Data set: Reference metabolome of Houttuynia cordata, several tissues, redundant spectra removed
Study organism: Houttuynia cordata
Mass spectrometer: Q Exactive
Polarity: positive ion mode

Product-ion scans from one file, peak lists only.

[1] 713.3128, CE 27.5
MZ: 55.055; 67.055; 81.034; 81.070; 85.029; 86.097; 91.055; 93.071; 95.050; 105.070; 109.101; 127.039; 133.100; 184.073; 448.277; 485.173; 695.329; 713.314
Relative intensity: 7; 13; 17; 13; 11; 8; 14; 9; 9; 9; 8; 7; 7; 8; 14; 8; 8; 1000

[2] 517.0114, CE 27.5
MZ: 174.896; 381.078
Relative intensity: 1000; 63

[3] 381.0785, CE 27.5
MZ: 53.473; 70.098; 89.835; 112.502; 114.799; 211.281; 300.255; 381.079
Relative intensity: 17; 94; 16; 18; 16; 18; 19; 1000

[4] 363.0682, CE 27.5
MZ: 72.948; 81.065; 85.029; 101.945; 116.071; 207.961; 217.118; 271.853; 363.068
Relative intensity: 19; 16; 28; 17; 49; 17; 34; 21; 1000

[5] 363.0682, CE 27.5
MZ: 129.140; 348.347; 363.068
Relative intensity: 27; 24; 1000

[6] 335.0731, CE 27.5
MZ: 145.875; 182.925; 251.851; 335.073
Relative intensity: 19; 22; 22; 1000

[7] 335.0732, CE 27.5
MZ: 54.959; 78.010; 127.950; 162.031; 335.073
Relative intensity: 13; 16; 12; 16; 1000

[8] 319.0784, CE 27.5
MZ: 54.945; 57.042; 94.929; 245.063
Relative intensity: 735; 723; 1000; 928

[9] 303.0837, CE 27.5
MZ: 140.071; 141.066; 197.111; 259.970; 277.742; 291.715; 303.084
Relative intensity: 76; 80; 54; 51; 57; 52; 1000

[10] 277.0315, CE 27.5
MZ: 119.019; 161.029; 199.814; 212.086; 277.031
Relative intensity: 142; 165; 105; 108; 1000

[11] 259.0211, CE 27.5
MZ: 70.982; 75.926; 89.065; 97.029; 100.022; 104.107; 105.111; 114.055; 146.027; 259.022
Relative intensity: 620; 202; 239; 401; 280; 369; 268; 316; 481; 1000

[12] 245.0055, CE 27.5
MZ: 69.034; 72.904; 95.000; 111.045; 119.019; 129.054; 172.976; 185.032; 224.209; 245.006
Relative intensity: 630; 481; 516; 606; 539; 595; 575; 578; 509; 1000
